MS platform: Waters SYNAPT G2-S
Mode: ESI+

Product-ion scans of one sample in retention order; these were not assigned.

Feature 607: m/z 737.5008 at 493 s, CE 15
|mass/charge|rel_int|
|-----|-----|
|737.500|9999|
|734.845|163|
|707.574|167|
|703.375|174|
|702.407|152|
|682.667|204|
|675.939|163|
|668.300|163|
|655.055|159|
|647.305|148|
|621.222|293|
|605.974|197|
|594.889|222|
|587.141|167|
|585.437|230|
|573.071|182|
|560.215|145|
|549.458|148|
|516.968|156|
|475.304|152|
|468.271|178|
|430.367|171|
|425.689|222|
|348.809|215|
|314.073|226|
|313.736|241|
|274.920|167|
|258.876|156|
|228.915|148|
|208.847|211|
|191.889|141|
|133.081|274|
|125.048|148|
|124.847|145|
|117.890|252|
|111.046|211|

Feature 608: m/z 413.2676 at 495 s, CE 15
|mass/charge|rel_int|
|-----|-----|
|413.265|9999|
|397.232|6210|
|396.227|4394|
|370.806|4394|
|359.208|2568|
|346.722|4394|
|342.832|3484|
|339.270|4697|
|303.223|3029|
|302.142|3181|
|295.208|2878|
|269.249|3181|
|195.065|2273|
|185.889|2727|
|177.151|2878|
|135.121|7270|
|116.063|3181|

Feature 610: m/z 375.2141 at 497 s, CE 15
|mass/charge|rel_int|
|-----|-----|
|336.771|8236|
|335.126|4314|
|327.186|4118|
|315.121|3137|
|304.155|2942|
|302.185|9999|
|275.176|6078|
|224.058|6274|
|223.100|3530|
|221.025|4472|
|198.096|5488|
|184.890|3725|
|164.068|7841|
|139.009|4707|
|133.025|2942|
|131.068|5097|
|130.073|4314|

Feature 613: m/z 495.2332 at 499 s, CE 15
|mass/charge|rel_int|
|-----|-----|
|488.417|7348|
|481.928|5917|
|462.208|7143|
|461.386|4897|
|459.205|4897|
|458.054|8568|
|443.660|4284|
|433.180|4284|
|414.875|7753|
|412.962|5307|
|411.269|4694|
|407.257|4897|
|398.680|4489|
|396.875|7958|
|391.015|5712|
|387.216|4897|
|366.798|4284|
|356.710|4489|
|355.131|4489|
|354.716|6327|
|353.131|5102|
|313.279|4284|
|294.367|4284|
|284.297|4694|
|266.702|4489|
|260.191|4897|
|260.128|9184|
|251.814|4694|
|241.873|5307|
|236.167|6938|
|224.854|5712|
|200.868|6122|
|176.016|4897|
|167.815|4897|
|140.070|4626|
|130.005|9999|

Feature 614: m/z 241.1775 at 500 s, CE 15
|mass/charge|rel_int|
|-----|-----|
|227.087|3808|
|195.807|3571|
|161.956|4523|
|144.078|3332|
|142.077|4284|
|127.958|4760|
|121.103|9999|

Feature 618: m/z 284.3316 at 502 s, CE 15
|mass/charge|rel_int|
|-----|-----|
|284.332|9999|
|270.078|306|
|268.296|475|
|259.056|232|
|253.766|169|
|240.232|200|
|217.883|169|
|217.121|380|
|213.905|200|
|213.098|264|
|210.958|295|
|203.073|232|
|201.117|475|
|193.897|211|
|175.862|158|
|159.118|179|
|159.026|369|
|156.094|253|
|155.060|222|
|149.121|390|
|146.096|211|
|136.960|166|
|136.911|316|
|134.098|232|
|120.971|264|
|100.959|158|

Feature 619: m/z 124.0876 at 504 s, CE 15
|mass/charge|rel_int|
|-----|-----|
|124.084|4672|
|123.094|6342|
|123.053|9999|

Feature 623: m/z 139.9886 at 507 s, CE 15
|mass/charge|rel_int|
|-----|-----|
|111.533|9999|

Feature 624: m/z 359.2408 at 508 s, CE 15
|mass/charge|rel_int|
|-----|-----|
|359.238|9999|
|347.011|837|
|312.218|418|
|280.942|530|
|279.118|418|
|277.067|837|
|253.174|418|
|242.929|530|
|242.287|641|
|240.272|1533|
|229.928|558|
|218.079|725|
|215.122|864|
|151.098|781|
|119.086|1756|
|118.075|1366|
|113.995|446|

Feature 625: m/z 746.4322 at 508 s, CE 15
|mass/charge|rel_int|
|-----|-----|
|746.427|9999|
|712.033|540|
|699.012|926|
|695.385|463|
|690.294|695|
|657.722|591|
|657.055|669|
|654.374|797|
|617.421|566|
|609.489|463|
|604.355|1826|
|597.899|591|
|594.997|566|
|594.602|720|
|582.817|1106|
|559.019|669|
|498.208|1080|
|490.404|695|
|483.738|514|
|476.989|463|
|444.813|591|
|443.885|463|
|417.890|437|
|406.829|591|
|399.184|463|
|387.034|437|
|386.002|566|
|385.181|900|
|380.350|411|
|338.861|437|
|328.258|540|
|300.144|539|
|267.085|669|
|242.929|434|
|213.117|617|
|171.061|540|

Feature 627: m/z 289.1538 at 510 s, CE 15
|mass/charge|rel_int|
|-----|-----|
|269.727|5634|
|250.008|6908|
|243.930|3818|
|242.015|4545|
|233.271|4545|
|229.100|5092|
|226.109|3999|
|214.814|4726|
|210.902|3601|
|208.967|3999|
|206.012|4545|
|199.827|6181|
|190.820|5820|
|186.182|4182|
|186.096|8544|
|184.059|4160|
|182.831|4182|
|182.010|9999|
|176.834|6000|
|175.146|3635|
|174.936|5273|
|172.933|3613|
|172.849|4182|
|166.072|3454|
|151.906|3454|
|149.812|5273|
|144.891|6908|
|141.181|3818|
|141.120|7455|
|130.890|4172|
|130.121|3630|
|124.926|5063|
|115.035|3454|
|110.068|4545|
|101.988|5615|
|100.976|3635|

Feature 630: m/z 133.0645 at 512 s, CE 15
|mass/charge|rel_int|
|-----|-----|
|133.066|7861|
|106.049|9999|
|100.958|6552|

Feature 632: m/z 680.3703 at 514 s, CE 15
|mass/charge|rel_int|
|-----|-----|
|680.374|9999|
|661.696|526|
|644.907|768|
|626.075|701|
|621.385|1186|
|596.164|1146|
|581.030|728|
|579.120|755|
|573.672|876|
|567.451|661|
|557.693|485|
|545.282|499|
|536.428|782|
|518.298|553|
|509.071|526|
|497.038|526|
|481.122|499|
|475.495|499|
|463.256|742|
|438.889|539|
|430.499|539|
|422.349|526|
|419.221|526|
|417.881|539|
|374.397|607|
|337.397|553|
|321.097|701|
|314.044|512|
|302.154|553|
|300.299|593|
|274.312|688|
|260.239|566|
|243.067|715|
|233.254|526|
|181.112|917|
|177.879|485|

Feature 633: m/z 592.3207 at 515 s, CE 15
|mass/charge|rel_int|
|-----|-----|
|592.327|9550|
|592.315|9999|
|588.609|2051|
|546.714|2951|
|529.289|2624|
|479.815|1804|
|479.676|3034|
|466.711|1804|
|463.254|1969|
|462.253|1804|
|454.665|2051|
|445.044|2132|
|432.236|1886|
|411.840|1804|
|409.355|2051|
|404.378|4428|
|400.804|3117|
|392.936|1969|
|386.208|2951|
|354.156|1722|
|344.176|2871|
|321.706|2707|
|309.177|1886|
|293.212|4018|
|292.147|2788|
|278.803|2132|
|261.945|2132|
|233.876|1886|
|200.861|2207|
|153.071|1886|
|149.097|2788|
|147.078|1722|
|139.075|2214|
|139.056|3281|
|136.010|5004|
|131.076|1969|

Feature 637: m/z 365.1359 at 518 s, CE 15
|mass/charge|rel_int|
|-----|-----|
|365.134|9999|
|350.717|249|
|346.937|309|
|345.274|249|
|322.733|234|
|322.044|286|
|320.966|324|
|316.762|241|
|314.983|241|
|310.165|279|
|306.235|219|
|295.801|301|
|289.219|294|
|285.230|294|
|279.210|316|
|277.193|271|
|256.912|286|
|251.768|219|
|249.998|377|
|232.134|241|
|222.780|234|
|221.052|294|
|217.746|219|
|191.979|256|
|185.963|256|
|172.224|211|
|158.154|217|
|154.018|301|
|122.951|211|
|117.969|294|
|114.838|256|
|113.949|254|
|111.079|316|
|104.080|437|
|103.108|234|
|100.003|233|

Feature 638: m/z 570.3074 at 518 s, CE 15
|mass/charge|rel_int|
|-----|-----|
|570.306|9999|
|555.960|411|
|549.805|1010|
|537.380|394|
|525.254|428|
|524.277|394|
|521.669|514|
|512.267|719|
|507.269|377|
|506.063|582|
|480.895|531|
|471.070|377|
|459.248|770|
|447.794|462|
|441.356|445|
|423.467|411|
|423.377|394|
|419.719|377|
|387.062|394|
|365.130|359|
|350.746|411|
|322.372|873|
|316.965|428|
|315.284|445|
|300.860|325|
|299.958|582|
|284.267|394|
|271.151|633|
|261.930|565|
|240.919|411|
|224.753|736|
|217.096|548|
|200.865|359|
|156.001|512|
|141.055|325|
|107.054|548|

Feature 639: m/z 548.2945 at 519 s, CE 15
|mass/charge|rel_int|
|-----|-----|
|548.292|9999|
|521.145|734|
|505.380|618|
|501.747|772|
|492.967|579|
|491.065|850|
|489.334|734|
|483.180|734|
|467.108|1004|
|419.234|965|
|417.353|1081|
|410.005|1197|
|404.106|579|
|397.856|1158|
|394.853|1081|
|382.315|1081|
|372.856|1699|
|360.785|579|
|360.140|772|
|344.941|1312|
|299.198|771|
|298.354|579|
|236.281|810|
|224.905|888|
|185.014|888|
|163.120|734|
|150.103|656|
|149.047|1235|

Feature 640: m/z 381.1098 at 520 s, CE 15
|mass/charge|rel_int|
|-----|-----|
|349.287|3408|
|343.227|3635|
|341.305|4318|
|316.692|5454|
|278.185|4545|
|225.043|5229|
|180.960|4091|
|156.998|9315|
|154.968|9999|
|142.938|3408|
|121.098|3635|
|117.071|4714|

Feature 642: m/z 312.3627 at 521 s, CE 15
|mass/charge|rel_int|
|-----|-----|
|312.363|9999|
|298.854|422|
|290.972|738|
|286.932|392|
|279.275|603|
|278.048|422|
|274.260|753|
|273.152|392|
|261.747|422|
|255.143|392|
|249.055|392|
|245.778|362|
|242.972|648|
|242.864|437|
|240.902|768|
|229.769|377|
|221.124|452|
|220.973|346|
|220.201|362|
|203.230|407|
|198.101|482|
|195.236|422|
|194.050|346|
|193.054|497|
|192.028|558|
|189.076|346|
|187.228|512|
|170.812|422|
|169.871|422|
|157.102|407|
|144.922|497|
|136.934|346|
|128.835|542|
|123.117|452|
|112.068|422|
|104.144|422|

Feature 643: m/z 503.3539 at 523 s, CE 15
|mass/charge|rel_int|
|-----|-----|
|503.354|9999|
|423.777|354|
|413.379|570|
|408.688|393|
|401.235|295|
|384.011|315|
|357.132|452|
|347.356|388|
|347.345|550|
|329.190|492|
|319.900|570|
|298.827|295|
|287.064|413|
|281.813|315|
|240.852|472|
|186.000|509|
|184.899|373|
|184.887|610|
|141.018|413|

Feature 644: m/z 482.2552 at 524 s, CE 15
|mass/charge|rel_int|
|-----|-----|
|449.252|3999|
|424.269|3200|
|409.253|3601|
|407.314|2800|
|407.091|6401|
|358.869|3000|
|357.136|6000|
|350.170|8598|
|345.242|4199|
|340.210|5600|
|340.170|3200|
|319.168|3798|
|311.301|3476|
|311.291|9223|
|251.078|4599|
|227.128|3200|
|218.833|3000|
|216.977|2800|
|184.890|9999|
|152.070|5800|
|149.106|3000|
|123.091|4199|
|120.959|5400|

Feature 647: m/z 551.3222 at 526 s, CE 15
|mass/charge|rel_int|
|-----|-----|
|551.320|9999|
|533.996|499|
|529.958|870|
|525.434|485|
|524.984|556|
|520.778|514|
|509.141|499|
|477.748|485|
|471.532|627|
|463.992|499|
|461.883|1213|
|455.180|485|
|450.657|514|
|438.174|499|
|436.025|656|
|434.839|499|
|415.087|514|
|409.041|613|
|400.844|514|
|380.282|528|
|374.709|556|
|372.293|784|
|372.096|499|
|369.248|770|
|358.294|599|
|344.789|514|
|329.721|585|
|283.244|671|
|279.077|528|
|191.779|514|
|183.088|1269|
|163.799|471|
|143.085|542|
|126.058|542|
|122.889|599|
|111.042|571|

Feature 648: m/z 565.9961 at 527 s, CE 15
|mass/charge|rel_int|
|-----|-----|
|565.999|9999|
|553.000|379|
|539.318|597|
|533.339|525|
|532.618|364|
|530.633|437|
|517.171|364|
|515.780|292|
|497.894|379|
|494.851|292|
|486.298|292|
|468.523|379|
|464.386|481|
|462.727|379|
|460.177|335|
|441.031|364|
|434.881|583|
|412.797|350|
|385.181|306|
|375.308|481|
|371.893|364|
|342.768|481|
|321.150|394|
|294.866|364|
|275.101|277|
|256.042|350|
|242.821|350|
|227.203|510|
|218.833|350|
|208.883|292|
|199.101|379|
|176.951|452|
|166.871|277|
|164.932|612|
|156.047|292|
|146.968|335|

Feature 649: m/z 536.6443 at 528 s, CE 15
|mass/charge|rel_int|
|-----|-----|
|536.650|3801|
|536.641|9999|
|533.351|932|
|527.234|1261|
|522.900|2249|
|507.289|1645|
|494.264|1645|
|491.246|1317|
|484.221|2249|
|466.251|2687|
|462.043|1042|
|446.346|3783|
|444.463|1426|
|412.185|1535|
|407.905|1261|
|399.173|1701|
|397.141|1317|
|387.299|1317|
|375.192|1097|
|364.817|1261|
|343.218|1152|
|319.148|1152|
|318.907|1042|
|294.001|1865|
|287.275|1371|
|231.956|878|
|229.209|1645|
|229.201|1810|
|227.195|929|
|227.124|822|
|212.957|1756|
|200.097|1535|
|199.097|1865|
|185.895|1097|
|184.887|1535|
|149.022|1261|

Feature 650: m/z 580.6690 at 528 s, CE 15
|mass/charge|rel_int|
|-----|-----|
|580.672|7314|
|551.297|3332|
|504.140|4211|
|480.145|4736|
|478.354|2632|
|474.096|3156|
|451.250|5615|
|451.229|2632|
|441.238|5263|
|437.487|3684|
|416.148|5263|
|395.305|7367|
|386.182|2632|
|366.778|5615|
|320.822|3859|
|315.174|3684|
|312.877|3332|
|303.142|4519|
|303.135|1795|
|302.146|2632|
|301.152|5903|
|301.140|4550|
|295.069|3684|
|290.923|2632|
|243.113|6142|
|229.828|3859|
|227.204|6313|
|204.137|3332|
|203.054|3156|
|203.033|2632|
|144.928|4736|
|136.028|2929|
|124.998|9999|

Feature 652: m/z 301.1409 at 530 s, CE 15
|mass/charge|rel_int|
|-----|-----|
|301.139|9999|
|296.170|7099|
|295.751|3767|
|293.888|4926|
|290.257|5219|
|281.097|3913|
|278.772|3913|
|271.888|4204|
|271.111|3408|
|262.061|4348|
|247.156|3767|
|244.985|4926|
|236.139|5073|
|236.091|3623|
|230.824|6664|
|225.978|3623|
|221.878|3623|
|205.062|4348|
|201.137|6088|
|186.954|3479|
|186.820|4638|
|182.069|4782|
|178.229|4492|
|168.106|4057|
|160.964|3913|
|149.905|6811|
|139.166|4204|
|136.115|3332|
|122.856|6376|
|120.112|3767|
|119.063|4204|
|114.022|4057|
|112.018|3479|
|109.970|4460|
|107.923|4638|
|107.884|3332|

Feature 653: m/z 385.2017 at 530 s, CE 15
|mass/charge|rel_int|
|-----|-----|
|378.423|6030|
|371.769|2646|
|369.233|4707|
|367.192|3969|
|345.199|2793|
|315.174|2206|
|315.102|3235|
|313.178|9999|
|312.174|2500|
|310.901|2206|
|306.827|2500|
|285.130|2206|
|284.838|3088|
|262.929|2500|
|260.817|2206|
|247.987|2500|
|216.088|3381|
|205.857|3381|
|200.863|2646|
|184.889|2942|
|164.922|2206|
|131.018|2646|

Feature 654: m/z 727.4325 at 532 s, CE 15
|mass/charge|rel_int|
|-----|-----|
|727.434|9999|
|659.393|876|
|654.050|1167|
|653.357|667|
|649.419|917|
|630.123|917|
|618.897|1001|
|618.803|792|
|567.620|792|
|567.298|959|
|560.881|917|
|560.665|792|
|540.712|1376|
|534.824|792|
|526.648|1376|
|480.170|1084|
|471.248|1001|
|467.231|792|
|449.235|834|
|434.209|959|
|402.724|959|
|401.149|834|
|389.849|667|
|377.749|792|
|372.732|1001|
|362.766|626|
|355.073|792|
|331.037|1126|
|319.808|709|
|310.855|834|
|303.849|626|
|287.149|1334|
|254.882|751|
|252.880|1084|
|249.031|709|
|228.205|959|

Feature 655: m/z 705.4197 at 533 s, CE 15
|mass/charge|rel_int|
|-----|-----|
|705.421|9999|
|684.306|404|
|677.736|809|
|673.143|693|
|643.702|1540|
|621.020|424|
|609.250|905|
|599.501|655|
|577.220|366|
|564.323|482|
|560.602|366|
|560.166|366|
|547.724|404|
|529.719|732|
|507.702|558|
|503.826|385|
|498.764|424|
|479.312|366|
|473.748|674|
|458.854|558|
|439.119|462|
|434.199|366|
|433.179|482|
|417.118|385|
|397.900|366|
|379.117|616|
|364.869|366|
|331.887|501|
|327.209|770|
|257.103|385|
|226.952|404|
|215.109|385|
|212.848|404|
|208.940|578|
|185.093|385|
|184.889|1463|

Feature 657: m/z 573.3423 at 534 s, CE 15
|mass/charge|rel_int|
|-----|-----|
|573.341|9999|
|545.442|317|
|539.413|253|
|536.974|247|
|530.291|272|
|527.930|291|
|505.272|222|
|492.330|215|
|487.922|336|
|477.230|450|
|469.212|241|
|463.680|367|
|462.930|215|
|461.107|253|
|458.735|291|
|457.774|285|
|451.196|222|
|446.690|234|
|401.762|323|
|399.999|285|
|386.937|260|
|366.336|412|
|338.735|253|
|329.979|234|
|321.899|304|
|296.028|215|
|289.819|215|
|286.996|355|
|263.177|222|
|246.866|361|
|229.753|260|
|200.016|583|
|185.076|247|
|184.894|291|
|164.959|564|
|136.156|234|

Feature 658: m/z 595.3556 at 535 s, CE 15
|mass/charge|rel_int|
|-----|-----|
|595.353|9999|
|583.285|503|
|582.003|775|
|578.900|419|
|563.871|587|
|543.213|524|
|538.003|649|
|510.217|566|
|494.934|461|
|482.782|461|
|480.476|524|
|479.237|419|
|475.777|566|
|468.833|461|
|462.763|440|
|458.827|734|
|431.438|629|
|429.489|712|
|426.116|817|
|413.295|608|
|410.842|524|
|403.329|503|
|368.779|817|
|334.792|838|
|331.142|482|
|328.819|440|
|317.208|482|
|315.236|524|
|297.918|608|
|297.910|587|
|293.189|649|
|293.175|649|
|264.067|649|
|227.165|419|
|205.044|1006|
|125.096|566|

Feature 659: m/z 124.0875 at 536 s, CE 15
|mass/charge|rel_int|
|-----|-----|
|124.085|9999|

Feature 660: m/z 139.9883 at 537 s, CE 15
|mass/charge|rel_int|
|-----|-----|
|125.558|9999|
|100.956|5834|

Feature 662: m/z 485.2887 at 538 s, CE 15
|mass/charge|rel_int|
|-----|-----|
|485.289|9999|
|482.152|461|
|481.320|685|
|452.966|527|
|449.002|475|
|445.978|633|
|437.088|475|
|431.005|448|
|419.154|475|
|405.029|619|
|381.895|435|
|380.264|725|
|366.862|673|
|366.147|778|
|364.078|883|
|351.795|461|
|346.351|646|
|343.225|435|
|338.194|435|
|336.315|593|
|321.105|514|
|313.960|593|
|312.935|448|
|312.241|619|
|304.278|619|
|299.062|488|
|278.149|435|
|260.019|475|
|248.029|488|
|247.793|475|
|226.952|475|
|171.064|646|
|148.902|673|
|141.112|606|
|133.979|857|
|129.977|461|

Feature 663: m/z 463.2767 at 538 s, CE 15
|mass/charge|rel_int|
|-----|-----|
|463.278|9999|
|440.712|132|
|435.221|207|
|424.264|132|
|408.256|150|
|378.744|301|
|362.322|310|
|359.201|179|
|358.843|132|
|357.377|188|
|342.086|216|
|339.960|282|
|326.988|197|
|325.227|160|
|319.126|207|
|309.308|648|
|307.190|150|
|303.141|141|
|294.760|141|
|292.144|263|
|270.307|179|
|259.092|141|
|253.142|188|
|250.170|150|
|245.103|272|
|235.864|432|
|224.031|207|
|217.960|160|
|214.987|254|
|211.127|301|
|200.861|132|
|195.231|207|
|155.068|338|
|154.968|243|
|139.050|225|

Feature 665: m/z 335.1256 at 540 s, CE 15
|mass/charge|rel_int|
|-----|-----|
|335.128|5527|
|319.978|6313|
|294.080|4472|
|263.157|9999|
|205.044|4472|
|166.087|3947|
|164.860|5000|
|156.045|5263|
|143.087|9472|

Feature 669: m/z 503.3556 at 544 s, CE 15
|mass/charge|rel_int|
|-----|-----|
|503.356|9999|
|486.385|2178|
|484.532|2673|
|445.267|2773|
|441.287|3862|
|438.806|1980|
|432.123|1782|
|432.016|3564|
|424.317|2573|
|421.225|8017|
|402.297|1980|
|398.338|1485|
|388.231|2079|
|380.311|2079|
|376.406|3960|
|373.757|3266|
|372.901|1584|
|370.790|2376|
|369.198|4851|
|369.062|3069|
|353.212|2178|
|346.713|2278|
|330.181|2475|
|321.178|1881|
|305.930|2376|
|305.079|2573|
|296.836|2178|
|283.266|3820|
|259.122|2278|
|252.873|1485|
|243.126|2573|
|242.851|2278|
|242.210|1485|
|184.887|3862|
|149.994|2079|
|145.999|1584|

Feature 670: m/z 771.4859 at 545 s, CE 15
|mass/charge|rel_int|
|-----|-----|
|771.486|9999|
|748.940|150|
|737.416|513|
|736.975|214|
|723.706|356|
|706.036|406|
|694.305|171|
|690.911|285|
|685.370|335|
|671.179|221|
|647.360|185|
|627.163|292|
|620.611|235|
|613.851|157|
|595.808|171|
|555.246|206|
|546.967|306|
|541.308|263|
|536.112|356|
|530.360|256|
|519.066|142|
|508.609|142|
|505.026|142|
|504.830|142|
|479.985|150|
|478.328|342|
|452.891|150|
|452.826|164|
|432.780|142|
|428.520|221|
|331.173|228|
|304.187|164|
|293.692|157|
|213.107|150|
|196.922|150|
|128.955|150|

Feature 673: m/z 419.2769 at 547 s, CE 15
|mass/charge|rel_int|
|-----|-----|
|419.276|9999|
|416.063|80|
|412.344|64|
|402.810|83|
|377.002|135|
|365.129|87|
|358.838|77|
|351.667|64|
|345.233|83|
|339.149|96|
|333.209|61|
|333.163|175|
|330.910|74|
|321.150|128|
|315.320|51|
|311.128|67|
|300.891|51|
|294.138|112|
|293.134|61|
|288.940|90|
|286.195|61|
|275.166|67|
|239.795|74|
|236.950|61|
|234.100|61|
|227.207|64|
|212.023|83|
|208.190|67|
|201.892|67|
|186.915|93|
|165.208|54|
|158.966|112|
|155.070|109|
|149.024|83|
|146.985|61|
|112.978|109|

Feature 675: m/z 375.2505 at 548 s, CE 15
|mass/charge|rel_int|
|-----|-----|
|375.250|9999|
|337.220|589|
|280.158|626|
|274.771|1030|
|264.866|773|
|255.226|589|
|249.102|662|
|203.123|589|
|184.889|589|
|184.024|589|
|167.091|809|
|166.064|699|
|156.093|2024|
|154.969|626|
|123.009|699|
